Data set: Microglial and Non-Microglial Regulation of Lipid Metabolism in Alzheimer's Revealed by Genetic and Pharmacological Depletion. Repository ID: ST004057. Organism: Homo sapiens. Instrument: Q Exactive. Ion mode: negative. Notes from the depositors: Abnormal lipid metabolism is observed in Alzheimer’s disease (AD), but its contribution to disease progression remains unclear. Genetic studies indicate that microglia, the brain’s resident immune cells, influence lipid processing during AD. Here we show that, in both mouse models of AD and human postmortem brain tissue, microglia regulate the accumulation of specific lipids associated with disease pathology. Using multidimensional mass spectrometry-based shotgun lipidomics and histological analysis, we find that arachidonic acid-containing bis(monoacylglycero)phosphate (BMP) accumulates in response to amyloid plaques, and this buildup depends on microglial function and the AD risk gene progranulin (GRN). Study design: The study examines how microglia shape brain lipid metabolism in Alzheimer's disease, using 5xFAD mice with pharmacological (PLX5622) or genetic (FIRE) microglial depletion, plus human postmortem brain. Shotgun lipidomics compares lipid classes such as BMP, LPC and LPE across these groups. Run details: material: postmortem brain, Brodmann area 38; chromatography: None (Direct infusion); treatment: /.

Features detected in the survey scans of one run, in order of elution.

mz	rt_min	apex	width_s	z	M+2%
826.509	1.25	8.1e4	5	-	-
764.003	1.25	8.1e4	20	-	-
862.646	1.25	7.1e4	7	-	-
850.922	1.25	7.0e4	14	-	-
751.521	1.26	5.5e4	9	-	-
930.626	1.26	8.1e4	21	-	-
585.483	1.26	7.9e4	24	-	-
959.415	1.26	7.6e4	11	-	-
788.575	1.26	7.3e4	23	-	-
844.635	1.26	7.3e4	9	-	-
892.636	1.26	7.1e4	7	-	-
769.528	1.26	6.9e4	3	-	-
960.927	1.26	6.4e4	9	-	-
879.494	1.26	5.6e4	6	-	-
805.514	1.26	5.5e4	9	-	-
994.469	1.26	5.5e4	5	-	-
981.510	1.26	5.2e4	7	-	-
804.548	1.27	1.0e5	7	-	-
785.510	1.27	9.9e4	13	-	-
877.620	1.27	7.3e4	3	-	-
752.546	1.27	6.4e4	4	-	-
708.934	1.27	6.4e4	8	-	-
615.741	1.27	5.8e4	4	-	-
586.345	1.27	5.7e4	10	-	-
798.558	1.27	5.2e4	3	-	-
592.860	1.28	7.8e4	9	-	-
629.541	1.28	7.6e4	15	-	-
698.966	1.28	7.1e4	15	-	-
782.528	1.28	6.3e4	14	-	-
676.437	1.28	6.1e4	8	-	-
979.557	1.28	5.0e4	3	-	-
914.495	1.29	6.8e4	7	-	-
843.510	1.29	6.3e4	12	-	-
700.981	1.29	5.8e4	8	-	-
759.973	1.29	5.8e4	4	-	-
762.514	1.29	5.1e4	3	-	-
856.923	1.29	4.8e4	4	-	-
776.516	1.29	4.4e4	4	-	-
991.909	1.30	9.9e4	22	-	-
678.459	1.30	9.4e4	3	-	-
868.595	1.30	8.6e4	17	-	-
776.935	1.30	8.3e4	3	-	-
860.630	1.30	8.2e4	9	-	-
871.563	1.30	6.4e4	13	-	-
660.948	1.30	5.9e4	2	-	-
782.491	1.31	9.9e4	7	-	-
841.925	1.31	9.0e4	9	-	-
902.595	1.31	8.7e4	9	-	-
773.989	1.31	7.1e4	6	-	-
607.883	1.31	7.0e4	6	-	-
750.930	1.31	6.9e4	13	-	-
766.509	1.31	6.3e4	8	-	-
894.617	1.31	5.4e4	11	-	-
826.552	1.31	5.3e4	6	-	-
771.529	1.33	5.8e4	24	-	-
934.934	1.33	6.2e4	14	-	-
752.842	1.33	6.1e4	5	-	-
859.422	1.33	4.7e4	4	-	-
915.489	1.34	7.9e4	8	-	-
769.527	1.34	6.5e4	5	-	-
572.476	1.34	6.3e4	8	-	-
732.475	1.35	5.2e4	6	-	-
556.299	1.36	5.3e4	3	-	-
602.340	1.36	4.8e4	5	-	-
721.515	1.36	4.2e4	9	-	-
768.539	1.37	5.2e4	6	-	-
678.458	1.38	8.7e4	4	-	-
889.554	1.38	5.8e4	12	-	-
759.973	1.38	5.5e4	8	-	-
893.529	1.38	5.1e4	5	-	-
580.358	1.39	6.4e4	14	-	-
738.954	1.39	5.6e4	20	-	-
807.567	1.39	4.3e4	4	-	-
607.380	1.40	8.4e4	22	-	-
981.509	1.40	6.2e4	8	-	-
917.920	1.40	5.8e4	4	-	-
746.481	1.40	5.4e4	4	-	-
988.835	1.40	5.4e4	6	-	-
909.418	1.40	4.8e4	6	-	-
730.496	1.40	7.4e4	5	-	-
822.528	1.40	7.0e4	4	-	-
745.552	1.40	6.2e4	4	-	-
748.494	1.40	5.5e4	5	-	-
682.440	1.40	5.1e4	3	-	-
811.562	1.40	4.8e4	5	-	-
990.915	1.40	4.7e4	6	-	-
583.452	1.40	4.5e4	9	-	-
575.951	1.40	4.3e4	7	-	-
724.939	1.42	4.7e4	10	-	-
842.497	1.42	4.5e4	4	-	-
586.346	1.42	4.4e4	4	-	-
867.924	1.42	4.1e4	3	-	-
864.495	1.42	4.1e4	5	-	-
786.558	1.43	7.5e4	7	-	-
914.495	1.43	5.9e4	7	-	-
726.434	1.43	5.9e4	7	-	-
787.848	1.44	5.3e4	5	-	-
743.536	1.44	5.3e4	8	-	-
721.457	1.45	5.7e4	4	-	-
752.553	1.45	5.6e4	4	-	-
769.528	1.45	5.1e4	2	-	-
959.415	1.45	5.0e4	4	-	-
726.365	1.45	4.6e4	6	-	-
701.487	1.46	4.7e4	5	-	-
826.509	1.46	4.6e4	4	-	-
619.378	1.50	3.4e4	7	-	-
552.267	1.50	3.4e4	3	-	-
702.509	1.51	8.9e4	12	-	-
617.365	1.51	8.9e4	5	-	-
678.459	1.51	8.7e4	8	-	-
754.532	1.51	8.6e4	13	-	-
909.922	1.51	8.4e4	6	-	-
805.514	1.51	7.9e4	13	-	-
793.551	1.51	7.8e4	7	-	-
788.499	1.51	7.1e4	13	-	-
771.388	1.51	7.1e4	12	-	-
572.476	1.51	6.3e4	11	-	-
746.481	1.51	6.2e4	12	-	-
959.918	1.51	5.6e4	4	-	-
834.259	1.51	5.5e4	4	-	-
759.530	1.51	5.5e4	22	-	-
780.944	1.51	5.5e4	4	-	-
856.922	1.51	5.2e4	5	-	-
855.494	1.51	5.2e4	4	-	-
887.470	1.51	5.2e4	8	-	-
607.467	1.51	5.1e4	8	-	-
807.567	1.51	3.8e4	3	-	-
659.544	1.52	8.6e4	4	-	-
823.525	1.52	6.9e4	8	-	-
751.521	1.52	6.9e4	6	-	-
748.494	1.53	7.4e4	7	-	-
581.948	1.53	5.2e4	5	-	-
560.330	1.53	3.6e4	3	-	-
658.943	1.53	4.8e4	9	-	-
936.929	1.56	9.3e4	9	-	-
618.875	1.56	8.3e4	24	-	-
616.357	1.56	7.8e4	7	-	-
741.010	1.56	7.6e4	10	-	-
849.503	1.56	6.5e4	7	-	-
596.466	1.56	6.2e4	14	-	-
700.981	1.56	5.7e4	6	-	-
700.410	1.56	5.3e4	7	-	-
678.458	1.57	9.6e4	3	-	-
587.366	1.57	9.5e4	8	-	-
810.557	1.57	9.3e4	8	-	-
880.489	1.57	9.2e4	8	-	-
716.517	1.57	7.8e4	13	-	-
699.490	1.57	7.5e4	6	-	-
826.552	1.57	7.5e4	14	-	-
603.317	1.57	7.3e4	10	-	-
876.928	1.57	6.5e4	7	-	-
743.535	1.57	6.1e4	5	-	-
723.490	1.57	6.1e4	10	-	-
891.921	1.57	5.9e4	14	-	-
620.860	1.57	5.5e4	5	-	-
556.299	1.57	5.4e4	17	-	-
581.509	1.57	4.6e4	6	-	-
889.570	1.58	9.8e4	11	-	-
595.883	1.58	6.3e4	12	-	-
988.835	1.58	4.0e4	4	-	-
942.800	1.59	7.8e4	6	-	-
591.759	1.59	7.5e4	8	-	-
728.553	1.59	7.1e4	7	-	-
790.495	1.59	6.8e4	9	-	-
700.477	1.59	6.2e4	10	-	-
586.345	1.59	6.0e4	5	-	-
934.934	1.59	5.4e4	10	-	-
886.499	1.59	5.2e4	6	-	-
753.989	1.60	6.2e4	7	-	-
807.567	1.60	6.0e4	8	-	-
588.488	1.60	5.6e4	5	-	-
842.497	1.60	4.6e4	4	-	-
765.519	1.60	8.4e4	8	-	-
775.525	1.60	7.2e4	13	-	-
769.527	1.60	6.9e4	13	-	-
956.915	1.60	6.8e4	10	-	-
918.660	1.60	6.4e4	5	-	-
914.495	1.60	5.8e4	4	-	-
794.497	1.60	4.7e4	13	-	-
858.463	1.60	4.6e4	13	-	-
745.551	1.60	4.2e4	8	-	-
975.774	1.61	9.8e4	9	1	-
766.509	1.61	7.1e4	4	-	-
714.392	1.61	6.6e4	8	-	-
877.619	1.61	6.4e4	4	-	-
926.419	1.61	6.0e4	6	-	-
892.636	1.61	5.7e4	21	-	-
830.527	1.61	5.1e4	5	-	-
658.439	1.61	4.9e4	5	-	-
795.529	1.62	9.9e4	8	-	-
962.479	1.62	8.8e4	6	-	-
931.492	1.63	8.2e4	10	-	-
693.439	1.63	8.1e4	4	-	-
786.558	1.63	6.3e4	13	-	-
854.489	1.63	5.5e4	7	-	-
894.615	1.64	6.0e4	6	-	-
730.496	1.64	4.8e4	4	-	-
868.943	1.66	8.8e4	13	-	-
776.516	1.66	8.4e4	11	-	-
885.587	1.66	8.0e4	5	-	-
885.496	1.66	7.8e4	4	-	-
567.530	1.66	7.7e4	8	-	-
918.534	1.66	7.7e4	9	-	-
974.823	1.66	7.7e4	16	-	-
796.512	1.66	6.4e4	8	-	-
995.550	1.66	6.3e4	5	-	-
578.269	1.66	5.2e4	3	-	-
800.926	1.66	4.9e4	10	-	-
870.614	1.66	4.6e4	5	-	-
824.568	1.66	4.4e4	3	-	-
773.988	1.66	4.2e4	3	-	-
699.973	1.67	1.0e5	6	-	-
915.634	1.67	9.8e4	8	-	-
855.493	1.67	9.6e4	3	-	-
818.576	1.67	9.6e4	2	-	-
617.365	1.67	9.5e4	3	2	-
816.526	1.67	9.0e4	8	-	-
782.528	1.67	8.8e4	9	-	-
878.488	1.67	8.8e4	3	-	-
683.587	1.67	8.8e4	10	-	-
558.950	1.67	8.5e4	9	-	-
841.494	1.67	8.3e4	9	-	-
607.467	1.67	8.1e4	2	-	-
793.495	1.67	8.0e4	12	-	-
821.546	1.67	8.0e4	9	-	-
566.948	1.67	7.5e4	8	-	-
629.541	1.67	7.4e4	8	-	-
585.483	1.67	6.8e4	10	-	-
938.824	1.67	6.8e4	13	-	-
559.467	1.67	6.7e4	10	-	-
574.951	1.67	6.3e4	6	-	-
717.464	1.67	6.2e4	4	-	-
834.781	1.67	6.1e4	18	-	-
717.934	1.67	6.1e4	3	-	-
726.365	1.67	5.9e4	10	-	-
772.478	1.67	5.8e4	3	-	-
677.443	1.67	5.7e4	3	-	-
699.490	1.67	5.7e4	4	-	-
868.514	1.67	5.6e4	3	-	-
847.524	1.67	5.5e4	12	-	-
768.950	1.67	5.3e4	5	-	-
651.401	1.67	4.6e4	4	-	-
759.973	1.67	9.4e4	4	-	-
891.919	1.71	4.5e4	4	-	-
817.927	1.72	7.1e4	4	-	-
659.544	1.72	6.6e4	3	-	-
700.479	1.72	6.0e4	5	-	-
782.528	1.72	5.5e4	2	-	-
556.299	1.72	5.2e4	3	-	-
850.922	1.72	4.5e4	4	-	-
959.414	1.72	4.1e4	3	-	-
823.560	1.73	7.1e4	4	-	-
616.357	1.73	5.8e4	10	-	-
560.330	1.73	5.7e4	3	-	-
615.253	1.73	5.2e4	3	-	-
743.536	1.73	4.8e4	2	-	-
859.422	1.73	4.4e4	4	-	-
596.466	1.74	4.0e4	3	-	-
600.941	1.75	3.9e4	6	-	-
960.927	1.76	7.4e4	7	-	-
595.883	1.76	5.1e4	7	-	-
776.517	1.76	4.8e4	9	-	-
580.358	1.76	4.7e4	4	-	-
769.528	1.76	4.6e4	5	-	-
900.918	1.76	4.5e4	3	-	-
844.556	1.76	4.2e4	4	-	-
701.989	1.76	3.8e4	5	-	-
678.457	1.77	6.5e4	4	-	-
860.630	1.77	5.8e4	5	-	-
728.554	1.78	6.2e4	5	-	-
854.489	1.78	5.4e4	4	-	-
886.500	1.78	5.3e4	7	-	-
743.536	1.78	5.0e4	5	-	-
609.447	1.78	3.9e4	4	-	-
634.366	1.79	8.0e4	7	-	-
741.377	1.79	4.8e4	3	-	-
600.489	1.80	5.9e4	10	-	-
574.951	1.80	5.6e4	6	-	-
926.419	1.80	5.6e4	10	-	-
934.934	1.80	4.4e4	6	-	-
748.494	1.81	9.9e4	5	-	-
786.558	1.81	8.9e4	9	-	-
810.556	1.81	8.4e4	7	-	-
821.509	1.81	7.7e4	5	-	-
788.574	1.81	7.6e4	6	-	-
674.361	1.81	7.6e4	9	-	-
976.415	1.81	6.2e4	5	-	-
771.387	1.81	6.2e4	5	-	-
732.475	1.81	6.2e4	7	-	-
617.867	1.81	5.4e4	7	-	-
708.940	1.81	5.3e4	8	-	-
746.481	1.81	5.2e4	8	-	-
834.261	1.81	5.1e4	9	-	-
849.504	1.81	4.5e4	7	-	-
950.524	1.81	4.5e4	4	-	-
779.536	1.81	4.5e4	4	-	-
684.535	1.81	4.1e4	10	-	-
602.340	1.81	4.1e4	6	-	-
751.521	1.81	7.2e4	16	-	-
723.490	1.81	7.0e4	13	-	-
824.570	1.81	4.1e4	4	-	-
629.541	1.82	6.0e4	7	-	-
764.003	1.82	5.8e4	10	-	-
699.490	1.83	8.5e4	9	-	-
782.528	1.83	6.6e4	9	-	-
889.555	1.83	6.0e4	6	-	-
734.935	1.83	5.8e4	6	-	-
870.614	1.83	5.2e4	8	-	-
753.010	1.83	5.0e4	4	-	-
894.617	1.83	5.0e4	5	-	-
774.932	1.83	4.9e4	3	-	-
586.345	1.83	4.6e4	8	-	-
700.981	1.83	4.2e4	4	-	-
625.949	1.84	4.3e4	4	-	-
760.435	1.85	1.0e5	7	-	-
891.917	1.85	7.1e4	8	-	-
902.533	1.85	6.5e4	16	-	-
740.935	1.85	6.3e4	21	-	-
855.494	1.85	5.1e4	13	-	-
630.954	1.85	5.0e4	11	-	-
592.860	1.85	4.9e4	5	-	-
752.507	1.87	9.9e4	7	-	-
836.937	1.87	4.5e4	6	-	-
860.934	1.88	9.2e4	6	-	-
874.924	1.88	7.1e4	5	-	-
577.436	1.88	6.0e4	9	-	-
938.825	1.88	5.7e4	9	-	-
778.895	1.88	5.3e4	8	-	-
734.935	1.88	5.0e4	6	-	-
908.633	1.89	9.9e4	15	-	-
793.495	1.89	9.9e4	10	-	-
678.459	1.89	7.6e4	5	-	-
700.479	1.89	7.2e4	5	-	-
826.553	1.89	6.8e4	5	-	-
844.599	1.89	6.4e4	8	-	-
616.357	1.89	5.5e4	6	-	-
774.522	1.90	8.4e4	3	-	-
701.486	1.90	6.5e4	3	-	-
581.366	1.90	5.6e4	5	-	-
756.930	1.90	5.5e4	16	-	-
665.434	1.90	4.6e4	6	-	-
595.883	1.94	6.9e4	3	-	-
684.536	1.94	5.1e4	4	-	-
792.510	1.94	4.8e4	2	-	-
600.489	1.95	7.6e4	12	-	-
806.564	1.95	6.9e4	3	-	-
604.860	1.95	4.7e4	6	-	-
741.010	1.95	4.6e4	4	-	-
774.522	1.97	8.8e4	5	-	-
728.898	1.97	8.2e4	16	-	-
869.546	1.97	7.9e4	4	-	-
901.619	1.97	7.6e4	7	-	-
559.467	1.97	7.1e4	4	-	-
880.507	1.97	6.6e4	15	-	-
567.530	1.97	6.5e4	4	-	-
585.483	1.97	5.4e4	3	-	-
592.562	1.97	5.2e4	9	-	-
577.436	1.97	4.9e4	4	-	-
901.536	1.97	4.9e4	6	-	-
576.442	1.98	9.7e4	5	-	-
595.910	1.98	9.7e4	4	-	-
752.553	1.98	9.4e4	3	-	-
678.459	1.98	9.1e4	4	-	-
915.580	1.98	8.7e4	12	-	-
732.476	1.98	8.3e4	5	-	-
818.577	1.98	8.0e4	10	-	-
851.555	1.98	7.3e4	4	-	-
775.526	1.98	7.2e4	4	-	-
885.587	1.98	7.1e4	11	-	-
629.541	1.98	7.1e4	6	-	-
803.535	1.98	7.0e4	13	-	-
699.472	1.98	6.9e4	5	-	-
774.931	1.98	6.7e4	3	-	-
816.525	1.98	6.4e4	4	-	-
918.534	1.98	6.3e4	4	-	-
995.550	1.98	6.0e4	3	-	-
698.464	1.98	5.8e4	9	-	-
627.447	1.98	5.8e4	5	-	-
911.883	1.98	5.6e4	2	-	-
659.445	1.98	5.5e4	4	-	-
798.557	1.98	4.9e4	7	-	-
674.398	1.98	4.6e4	7	-	-
551.951	1.99	8.6e4	4	-	-
578.909	1.99	6.7e4	5	-	-
959.414	1.99	5.8e4	4	-	-
771.530	1.99	5.2e4	5	-	-
574.309	1.99	5.0e4	19	-	-
787.848	1.99	4.5e4	8	-	-
770.946	1.99	4.5e4	5	-	-
701.487	2.00	6.8e4	5	-	-
759.530	2.01	5.2e4	6	-	-
745.551	2.03	9.6e4	17	-	-
748.494	2.03	8.9e4	9	-	-
741.377	2.03	8.3e4	12	-	-
675.441	2.03	7.8e4	3	-	-
728.554	2.03	7.5e4	4	-	-
797.544	2.03	7.5e4	10	-	-
746.481	2.03	7.0e4	9	-	-
780.581	2.03	6.3e4	5	-	-
768.539	2.03	6.0e4	5	-	-
